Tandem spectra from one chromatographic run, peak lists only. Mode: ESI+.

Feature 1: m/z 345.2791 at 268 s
#|m/z (Th)|RA
1|105.035|6
2|120.079|3
3|123.080|3
4|162.825|4
5|163.075|19
6|165.088|4
7|190.132|3
8|225.021|4
9|226.217|100
10|226.276|3
11|227.219|13
12|245.113|3
13|277.214|3
14|287.199|5
15|299.203|3
16|299.271|5
17|326.228|3
18|345.274|39

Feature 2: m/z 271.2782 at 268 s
#|m/z (Th)|RA
1|240.232|100
2|241.236|22
3|254.247|21
4|271.274|66

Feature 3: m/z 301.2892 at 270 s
#|m/z (Th)|RA
1|240.232|100
2|241.236|28
3|242.238|4
4|301.286|27

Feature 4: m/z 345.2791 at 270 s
#|m/z (Th)|RA
1|105.034|6
2|163.077|16
3|164.081|3
4|175.114|5
5|217.088|5
6|226.217|100
7|227.219|28
8|240.236|5
9|282.208|5
10|289.070|5
11|291.189|5
12|335.676|5
13|340.373|5
14|343.208|6
15|343.297|12
16|345.275|20

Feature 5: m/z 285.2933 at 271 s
#|m/z (Th)|RA
1|240.233|59
2|241.235|13
3|285.290|100

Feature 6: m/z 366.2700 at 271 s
#|m/z (Th)|RA
1|95.091|68
2|105.080|71
3|226.135|68
4|243.100|56
5|249.120|62
6|257.230|71
7|263.215|76
8|313.226|56
9|323.084|62
10|325.107|50
11|339.234|50
12|346.186|59
13|348.256|100
14|349.261|50

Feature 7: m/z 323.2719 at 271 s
#|m/z (Th)|RA
1|97.063|8
2|127.149|7
3|131.109|8
4|140.147|7
5|149.095|8
6|150.122|8
7|160.132|7
8|165.111|8
9|169.087|8
10|238.132|7
11|249.204|26
12|262.214|100
13|263.218|45
14|264.222|8
15|267.265|7
16|279.210|7
17|280.229|12
18|285.279|18
19|286.002|8
20|289.176|8
21|303.676|8
22|308.204|8

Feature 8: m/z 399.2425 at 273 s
#|m/z (Th)|RA
1|125.100|31
2|163.073|29
3|165.059|30
4|176.044|30
5|189.059|31
6|193.126|36
7|200.053|31
8|203.073|29
9|212.145|37
10|281.081|36
11|284.082|31
12|286.039|34
13|311.049|30
14|323.234|30
15|327.052|33
16|337.113|31
17|341.103|37
18|355.083|34
19|358.060|31
20|358.192|30
21|373.097|47
22|399.244|100

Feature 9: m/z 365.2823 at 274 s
#|m/z (Th)|RA
1|124.043|7
2|126.053|7
3|142.082|7
4|240.229|12
5|241.236|7
6|246.113|6
7|262.214|26
8|263.214|6
9|264.158|8
10|307.272|25
11|345.251|7
12|346.175|7
13|362.769|7
14|363.779|7
15|365.278|100

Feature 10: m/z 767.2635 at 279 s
#|m/z (Th)|RA
1|133.107|11
2|147.114|11
3|181.105|9
4|201.899|10
5|264.122|10
6|317.176|9
7|328.153|9
8|335.049|16
9|336.057|11
10|363.221|9
11|365.101|98
12|366.099|23
13|367.108|12
14|367.134|9
15|395.071|32
16|396.080|12
17|425.119|100
18|426.124|36
19|427.128|19
20|434.294|9
21|544.644|10
22|593.943|11

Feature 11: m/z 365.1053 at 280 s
#|m/z (Th)|RA
1|105.033|5
2|111.113|5
3|125.091|5
4|131.082|5
5|162.016|5
6|210.111|6
7|243.097|5
8|250.090|5
9|267.119|5
10|287.213|5
11|302.901|6
12|303.188|5
13|307.182|7
14|322.197|5
15|335.052|5
16|335.887|6
17|350.075|17
18|351.078|6
19|365.101|100

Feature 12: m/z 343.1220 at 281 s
#|m/z (Th)|RA
1|105.037|2
2|122.036|2
3|133.066|5
4|152.012|2
5|153.017|4
6|163.075|11
7|181.012|3
8|238.065|3
9|239.067|3
10|240.231|4
11|256.074|3
12|266.055|3
13|281.081|4
14|282.087|2
15|285.078|4
16|286.080|2
17|299.090|2
18|310.089|3
19|311.055|6
20|313.071|4
21|328.093|2
22|343.118|100

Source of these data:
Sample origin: Homo sapiens
MS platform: maXis
Study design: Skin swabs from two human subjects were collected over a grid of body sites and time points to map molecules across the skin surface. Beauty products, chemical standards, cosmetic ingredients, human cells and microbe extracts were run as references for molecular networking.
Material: skin swab
Data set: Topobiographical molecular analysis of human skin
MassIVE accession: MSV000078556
